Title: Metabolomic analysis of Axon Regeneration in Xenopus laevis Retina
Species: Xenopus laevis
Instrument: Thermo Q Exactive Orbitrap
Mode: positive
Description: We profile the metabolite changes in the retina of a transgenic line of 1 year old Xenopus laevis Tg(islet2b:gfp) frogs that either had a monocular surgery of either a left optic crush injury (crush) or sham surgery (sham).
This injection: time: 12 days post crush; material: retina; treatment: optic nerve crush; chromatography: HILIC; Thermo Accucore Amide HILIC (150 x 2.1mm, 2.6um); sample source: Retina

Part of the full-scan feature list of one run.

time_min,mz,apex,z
14.62,310.273,1.2e5,-
14.62,541.261,1.2e5,-
14.62,551.354,1.2e5,-
14.62,463.302,1.2e5,-
14.62,270.242,1.1e5,-
14.62,422.383,1.1e5,-
14.62,109.076,1.1e5,-
14.62,487.359,1.1e5,-
14.62,312.237,1.1e5,-
14.62,138.068,1.1e5,-
14.62,197.165,1.1e5,-
14.62,220.206,1.1e5,-
14.62,550.627,1.1e5,-
14.62,228.232,1.1e5,-
14.62,525.287,1.1e5,-
14.62,301.161,1.1e5,-
14.62,245.099,1.1e5,-
14.62,186.185,1.1e5,-
14.62,75.094,1.1e5,-
14.62,176.143,1.1e5,-
14.62,103.131,1.1e5,-
14.62,254.159,1.1e5,-
14.62,600.467,1.1e5,-
14.62,496.420,1.1e5,-
14.62,200.164,1.0e5,-
14.62,429.318,1.0e5,-
14.62,424.362,1.0e5,-
14.62,189.052,1.0e5,-
14.62,317.193,1.0e5,-
14.62,658.508,1.0e5,-
14.62,122.073,1.0e5,-
14.62,465.260,1.0e5,-
14.62,213.109,1.0e5,-
14.62,452.321,1.0e5,-
14.62,171.149,1.0e5,-
14.62,155.118,9.9e4,-
14.62,242.247,9.8e4,-
14.62,286.310,9.8e4,-
14.62,458.347,9.8e4,-
14.62,161.107,9.8e4,-
14.62,129.102,9.7e4,-
14.62,614.482,9.7e4,-
14.62,293.045,9.6e4,-
14.62,403.081,9.5e4,-
14.62,486.378,9.5e4,-
14.62,443.333,9.5e4,-
14.62,169.170,9.5e4,-
14.62,143.118,9.4e4,-
14.62,420.331,9.4e4,-
14.62,385.292,9.4e4,-
14.62,151.123,9.2e4,-
14.62,766.530,9.1e4,-
14.62,126.128,9.1e4,-
14.62,158.964,8.6e4,-
14.62,91.055,8.6e4,-
14.62,303.177,8.5e4,-
14.62,595.380,8.5e4,-
14.62,564.395,8.3e4,-
14.62,655.380,8.3e4,-
14.62,757.470,8.2e4,-
14.62,156.042,8.1e4,-
14.62,110.055,7.9e4,-
14.70,87.092,7.1e5,-
14.70,115.123,5.2e5,-
14.70,278.067,2.5e5,-
14.70,238.201,7.9e4,-
14.77,79.990,4.3e5,-
14.86,88.113,1.1e6,1
14.86,296.243,8.7e5,1
14.86,146.117,7.8e5,1
14.86,132.102,6.1e5,-
14.86,240.180,6.0e5,1
14.86,298.310,5.0e5,1
14.86,304.299,4.1e5,1
14.86,203.175,3.7e5,1
14.86,268.211,3.7e5,1
14.86,217.104,3.6e5,-
14.86,79.990,3.6e5,-
14.86,336.274,3.4e5,1
14.86,251.185,3.4e5,-
14.86,602.236,3.2e5,1
14.86,350.166,3.1e5,-
14.86,193.133,3.0e5,-
14.86,87.100,3.0e5,-
14.86,337.146,2.9e5,1
14.86,256.299,2.9e5,1
14.86,282.315,2.7e5,1
14.86,118.123,2.3e5,-
14.86,127.123,2.0e5,-
14.86,215.125,2.0e5,-
14.86,277.077,1.9e5,-
14.86,250.201,1.9e5,-
14.86,300.325,1.8e5,-
14.86,322.135,1.7e5,-
14.86,350.326,1.7e5,1
14.86,278.232,1.6e5,-
14.86,378.197,1.4e5,-
14.86,630.268,1.3e5,1
14.86,183.162,1.2e5,-
14.86,173.078,1.2e5,-
14.86,195.122,1.2e5,-
14.86,364.341,1.2e5,-
14.86,118.086,1.1e5,-
14.86,217.077,1.0e5,-
14.86,119.118,1.0e5,-
14.86,342.101,9.6e4,-
14.86,155.144,9.6e4,-
14.86,205.191,9.5e4,-
14.86,294.227,9.5e4,-
14.86,271.151,9.1e4,-
14.86,274.170,9.0e4,-
14.86,174.185,8.7e4,-
14.86,295.088,8.6e4,-
14.86,332.212,8.3e4,-
14.86,290.166,8.1e4,-
14.86,553.313,7.9e4,-
14.86,336.310,7.9e4,-
